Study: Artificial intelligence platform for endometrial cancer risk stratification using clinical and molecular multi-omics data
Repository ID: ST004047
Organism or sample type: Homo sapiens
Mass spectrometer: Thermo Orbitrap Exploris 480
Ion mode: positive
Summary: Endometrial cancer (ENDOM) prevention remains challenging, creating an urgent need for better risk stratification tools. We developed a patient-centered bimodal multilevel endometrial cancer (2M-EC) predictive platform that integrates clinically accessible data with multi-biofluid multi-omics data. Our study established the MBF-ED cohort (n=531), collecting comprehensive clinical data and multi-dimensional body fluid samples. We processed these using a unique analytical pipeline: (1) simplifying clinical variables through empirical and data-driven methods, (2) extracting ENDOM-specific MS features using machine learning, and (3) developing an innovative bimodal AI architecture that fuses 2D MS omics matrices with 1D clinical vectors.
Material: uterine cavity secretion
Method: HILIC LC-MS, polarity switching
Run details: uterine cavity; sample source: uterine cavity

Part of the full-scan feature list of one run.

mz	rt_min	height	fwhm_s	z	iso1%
184.090	5.90	3.2e7	5	1	8
201.117	5.90	8.3e6	5	1	11
283.063	5.91	3.3e7	5	1	9
94.930	5.98	2.1e7	5	-	-
176.875	6.02	1.8e8	20	-	-
136.940	6.02	4.3e7	14	1	3
178.873	6.02	4.1e7	21	1	2
94.930	6.02	3.1e7	9	-	-
234.917	6.02	2.7e7	9	1	4
332.894	6.03	1.4e7	7	1	8
363.987	6.08	2.0e7	5	1	10
165.967	6.08	1.4e7	9	1	4
288.075	6.08	8.4e6	6	1	11
326.031	6.08	8.0e6	6	1	11
207.989	6.15	3.3e7	7	1	4
665.424	6.15	1.1e7	3	1	35
621.397	6.15	1.0e7	3	1	39
709.450	6.15	9.3e6	3	1	39
577.371	6.15	8.9e6	3	1	30
94.930	6.18	2.7e7	5	-	-
104.107	6.18	9.1e6	21	-	-
170.033	6.19	3.6e7	7	1	5
152.022	6.19	8.2e6	7	1	4
132.077	6.20	4.7e7	8	1	5
94.930	6.22	2.5e7	5	-	-
200.068	6.27	6.9e7	6	1	8
140.995	6.27	1.3e7	5	1	7
94.930	6.34	1.6e7	9	-	-
162.112	6.35	4.6e8	14	1	9
103.039	6.35	1.3e7	13	1	5
204.123	6.40	6.1e7	9	1	10
130.050	6.49	5.3e7	3	-	-
84.044	6.53	2.5e7	5	1	5
130.050	6.54	6.5e7	6	1	6
147.076	6.54	4.1e7	8	1	5
222.988	6.54	1.7e7	7	1	6
132.077	6.56	2.6e7	14	1	4
120.102	6.60	9.5e6	18	1	7
156.077	6.61	3.7e7	7	1	7
229.155	6.61	3.4e7	7	1	12
110.071	6.61	1.7e7	7	1	6
203.114	6.62	1.3e7	5	1	8
241.155	6.63	2.1e7	4	1	13
160.901	6.63	8.4e6	3	-	-
146.118	6.65	2.5e7	3	1	7
144.927	6.65	1.7e7	3	-	-
104.992	6.66	7.2e7	2	-	-
191.040	6.66	1.0e7	5	1	6
284.973	6.67	1.7e7	20	-	-
202.969	6.67	1.0e7	16	-	-
104.107	6.68	1.6e7	4	-	-
148.060	6.68	1.3e7	6	1	7
192.024	6.70	5.0e7	6	1	6
253.999	6.71	1.4e7	6	1	6
460.015	6.72	1.6e7	5	1	14
565.980	6.72	1.0e7	6	1	12
378.012	6.72	8.8e6	6	1	11
811.989	6.72	7.6e6	6	1	19
214.006	6.73	7.8e7	6	1	6
296.010	6.73	5.6e7	6	1	9
542.018	6.73	1.6e7	5	1	17
483.977	6.73	1.0e7	6	1	11
401.974	6.73	1.0e7	7	-	-
729.986	6.73	9.2e6	6	1	15
647.983	6.73	9.2e6	5	1	14
104.992	6.74	1.8e8	5	1	3
144.985	6.76	1.3e7	27	-	-
199.991	6.80	1.4e7	7	-	-
925.023	6.81	1.3e7	14	1	27
281.994	6.81	9.3e6	7	1	8
268.999	6.83	4.4e8	19	1	7
186.995	6.83	2.3e8	20	1	5
104.107	6.83	1.8e8	9	1	6
515.008	6.83	1.2e8	17	1	14
433.005	6.83	1.1e8	18	1	11
292.960	6.83	8.5e7	21	1	6
597.011	6.83	5.8e7	16	1	15
679.014	6.83	3.7e7	16	1	19
351.002	6.83	3.4e7	18	1	9
456.966	6.83	3.1e7	20	-	-
761.017	6.83	3.0e7	15	1	20
374.963	6.83	2.7e7	20	-	-
843.020	6.83	2.2e7	15	1	26
538.969	6.84	5.3e7	19	1	13
620.972	6.84	4.9e7	18	1	14
702.975	6.84	4.6e7	17	1	18
784.978	6.84	3.8e7	17	1	22
866.981	6.84	3.0e7	15	1	23
948.984	6.84	1.9e7	15	1	27
972.946	6.84	1.2e7	15	-	-
1030.988	6.84	1.1e7	12	1	28
1007.026	6.84	9.3e6	15	1	28
743.976	6.84	7.9e6	15	-	-
890.942	6.85	1.6e7	17	1	23
280.092	6.88	1.2e8	10	1	9
362.095	6.88	1.1e7	10	-	-
258.111	6.88	1.1e7	9	-	-
221.019	6.89	1.8e7	9	1	6
198.974	6.89	1.6e7	10	-	-
644.933	6.91	2.3e7	18	1	15
808.939	6.91	2.1e7	17	1	18
296.066	6.93	2.8e7	13	1	11
726.936	6.93	2.2e7	17	1	17
226.988	6.94	2.8e7	28	-	-
562.930	6.94	1.7e7	19	-	-
480.927	6.94	1.5e7	20	1	12
496.958	6.94	1.3e7	19	1	12
832.900	6.94	1.2e7	16	1	17
578.961	6.94	9.2e6	19	-	-
914.903	6.94	8.5e6	16	-	-
750.897	6.95	1.0e7	15	1	15
128.954	6.97	1.2e8	20	-	-
668.894	6.97	8.7e6	13	1	15
398.924	6.98	1.2e7	27	1	8
250.949	6.98	1.2e7	31	-	-
316.921	6.99	1.7e7	30	1	5
332.952	6.99	9.9e6	26	-	-
246.924	7.03	1.2e7	6	-	-
328.927	7.04	1.0e7	6	1	6
164.921	7.05	3.6e7	6	-	-
104.992	7.09	6.4e7	3	-	-
178.946	7.14	9.8e6	15	-	-
333.251	7.17	2.2e7	3	1	18
556.442	7.17	1.4e7	4	-	-
561.398	7.17	1.4e7	3	1	35
600.468	7.17	1.3e7	3	-	-
517.371	7.17	1.3e7	3	1	30
311.270	7.17	1.3e7	3	-	-
605.424	7.17	1.3e7	3	1	31
473.345	7.17	1.3e7	3	-	-
649.451	7.17	1.1e7	3	1	38
304.300	7.17	1.0e7	4	-	-
693.477	7.17	8.6e6	3	1	34
429.319	7.17	8.4e6	3	1	26
212.043	7.35	7.6e6	6	1	5
128.953	7.48	2.4e7	12	-	-
779.841	7.67	1.0e7	5	2	81
768.850	7.67	7.9e6	5	2	79
344.059	7.70	4.2e7	5	1	13
366.041	7.70	1.4e7	5	1	12
322.077	7.72	1.1e7	5	1	13
136.062	7.77	8.5e6	61	1	6
527.158	7.84	5.6e7	8	1	22
247.094	8.03	9.9e6	18	1	11
337.172	8.04	1.2e7	9	-	-
162.113	8.21	8.6e6	8	1	8
184.073	8.22	2.3e8	25	1	6
613.159	8.22	4.7e7	5	1	26
206.055	8.22	2.5e7	23	-	-
635.141	8.22	1.8e7	5	1	26
644.494	8.47	1.1e7	4	-	-
311.269	8.48	3.0e7	3	1	19
689.211	8.48	2.7e7	7	1	28
333.251	8.48	1.1e7	3	1	20
688.520	8.48	1.0e7	3	1	39
600.468	8.48	9.6e6	5	1	36
732.547	8.48	9.6e6	4	-	-
556.442	8.48	7.9e6	5	-	-
776.572	8.48	7.8e6	4	-	-
132.077	8.56	1.7e7	3	-	-
162.113	8.56	9.4e6	3	-	-
162.113	8.62	8.7e6	3	-	-
828.089	8.77	7.9e6	3	3	75
175.119	9.12	7.1e7	17	1	7
84.081	9.17	8.8e6	3	-	-
130.086	9.20	1.5e7	11	1	7
147.113	9.20	1.3e7	11	1	8
189.160	9.32	7.8e6	15	1	11
162.113	9.38	1.1e7	3	1	9
246.182	9.56	1.8e7	13	1	12
357.250	9.66	1.3e7	13	1	19
616.176	9.95	7.0e7	13	1	40
311.269	9.96	9.2e6	3	1	19
74.096	10.79	1.2e7	4	-	-
74.096	10.86	1.4e7	7	-	-
74.096	11.12	1.5e7	16	1	0
74.096	11.31	1.6e7	12	-	-
74.096	11.50	1.6e7	15	-	-
74.096	11.69	1.7e7	9	1	0
74.096	11.82	1.6e7	3	1	0
74.096	11.93	1.7e7	8	-	-
